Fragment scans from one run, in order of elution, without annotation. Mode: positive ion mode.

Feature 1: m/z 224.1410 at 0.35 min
{"peaks": [[79.054,0.109],[91.055,0.039],[93.070,0.292],[97.968,0.036],[97.976,0.038],[101.951,0.077],[121.066,0.289],[122.069,0.041],[141.960,0.058],[165.055,1.000],[165.912,0.050],[166.059,0.071],[168.951,0.032]]}

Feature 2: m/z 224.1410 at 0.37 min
{"peaks": [[60.080,0.047],[79.053,0.093],[93.070,0.269],[101.951,0.038],[103.006,0.059],[119.002,0.048],[119.051,0.036],[120.954,0.074],[121.065,0.268],[137.966,0.040],[138.914,0.031],[138.966,0.033],[140.959,0.035],[146.997,0.753],[147.999,0.093],[148.992,0.122],[163.985,0.110],[165.055,1.000],[166.060,0.051],[166.958,0.183],[167.960,0.048],[182.901,0.121]]}

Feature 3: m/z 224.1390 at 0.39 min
{"peaks": [[58.065,0.043],[60.081,0.031],[79.055,0.076],[93.070,0.297],[94.075,0.037],[101.949,0.047],[103.006,0.054],[119.049,0.033],[120.953,0.050],[121.066,0.371],[138.913,0.051],[138.966,0.045],[146.996,0.447],[147.999,0.051],[148.993,0.059],[161.980,0.045],[163.981,0.108],[165.002,0.034],[165.055,1.000],[165.985,0.033],[166.061,0.113],[166.960,0.147],[182.904,0.251]]}

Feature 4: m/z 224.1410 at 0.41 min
{"peaks": [[58.066,0.037],[79.055,0.087],[93.070,0.305],[119.049,0.051],[121.065,0.299],[165.056,1.000],[166.058,0.096],[167.060,0.032]]}

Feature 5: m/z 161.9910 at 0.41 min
{"peaks": [[69.034,0.097],[72.045,0.052],[82.013,1.000],[83.018,0.227],[84.015,0.226],[84.967,0.031],[85.028,0.072],[91.055,0.147],[93.072,0.092],[96.044,0.082],[97.025,0.072],[98.955,0.075],[99.975,0.048],[100.027,0.090],[105.097,0.047],[107.087,0.035],[117.031,0.065],[123.092,0.032],[124.954,0.212],[124.964,0.052],[126.050,0.044],[126.058,0.065],[135.049,0.070],[144.061,0.067],[144.070,0.075],[145.054,0.050],[145.069,0.085]]}

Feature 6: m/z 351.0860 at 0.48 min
{"peaks": [[110.059,0.072],[111.046,0.076],[127.042,0.090],[128.070,0.107],[130.051,0.088],[130.086,0.224],[145.052,0.115],[170.076,0.071],[174.044,0.097],[174.077,0.499],[190.105,0.096],[191.105,0.248],[194.079,0.111],[208.061,0.462],[219.115,0.128],[237.127,0.076],[238.070,0.320],[245.051,0.164],[252.834,0.100],[256.079,0.164],[263.064,0.132],[269.112,0.921],[272.069,0.074],[281.110,0.107],[299.126,0.178],[317.135,1.000],[318.140,0.106],[335.141,0.166]]}

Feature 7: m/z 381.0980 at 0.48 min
{"peaks": [[83.050,0.148],[147.066,0.312],[157.051,0.175],[182.034,0.219],[188.034,0.318],[191.038,0.226],[193.073,0.320],[197.040,0.333],[201.015,0.823],[206.047,0.367],[219.027,1.000],[273.023,0.172],[287.070,0.214],[321.997,0.411]]}

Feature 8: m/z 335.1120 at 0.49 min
{"peaks": [[70.063,0.031],[110.061,0.103],[112.076,0.133],[114.052,0.085],[114.061,0.099],[127.039,0.034],[175.108,0.106],[187.107,0.039],[199.977,0.087],[200.981,0.045],[203.053,0.072],[208.060,0.047],[209.130,0.049],[217.986,0.030],[246.985,0.045],[253.118,1.000],[254.124,0.114],[264.000,0.039],[265.120,0.031],[283.130,0.142],[301.135,0.096],[319.153,0.116]]}

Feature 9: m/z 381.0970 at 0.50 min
{"peaks": [[150.948,0.167],[175.108,0.484],[197.045,0.289],[201.015,0.727],[201.954,0.165],[219.028,1.000],[219.128,0.178],[226.986,0.216],[263.102,0.205],[270.970,0.172],[297.101,0.280],[337.164,0.216],[345.119,0.191]]}

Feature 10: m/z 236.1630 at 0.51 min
{"peaks": [[60.081,0.111],[81.031,0.188],[109.028,0.328],[110.060,0.088],[111.049,0.137],[112.078,0.101],[118.926,0.186],[125.024,0.181],[133.949,0.249],[136.063,0.135],[138.055,0.082],[142.052,0.137],[146.062,0.104],[152.904,0.123],[154.051,0.554],[164.070,0.399],[177.053,0.497],[179.012,0.090],[179.073,0.318],[190.071,0.117],[192.066,1.000],[193.066,0.125],[194.082,0.363],[199.078,0.112],[200.092,0.245],[210.076,0.184],[218.104,0.466],[220.060,0.084]]}

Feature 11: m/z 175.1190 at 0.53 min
{"peaks": [[84.045,0.320],[129.103,0.231],[130.050,0.176],[130.088,0.049],[158.082,1.000],[159.085,0.093]]}

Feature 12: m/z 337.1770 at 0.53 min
{"peaks": [[81.034,0.039],[97.029,0.039],[111.044,0.068],[114.092,0.112],[130.051,0.053],[153.103,0.045],[158.082,0.669],[159.085,0.045],[175.109,0.105],[185.092,0.085],[187.108,0.086],[192.065,0.042],[194.080,0.080],[208.061,0.511],[209.065,0.076],[221.130,0.070],[226.069,0.076],[237.122,0.057],[238.071,0.300],[253.118,0.828],[254.120,0.112],[255.132,0.046],[256.081,0.245],[265.119,0.110],[283.128,0.138],[301.140,1.000],[302.142,0.146],[319.149,0.163]]}

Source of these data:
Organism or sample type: Camellia sinensis
Study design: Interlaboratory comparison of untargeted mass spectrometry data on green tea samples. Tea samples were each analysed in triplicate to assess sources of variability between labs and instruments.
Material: green tea
Project: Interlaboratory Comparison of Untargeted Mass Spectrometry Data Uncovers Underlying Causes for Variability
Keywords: natural products, green tea, comparison
Accession: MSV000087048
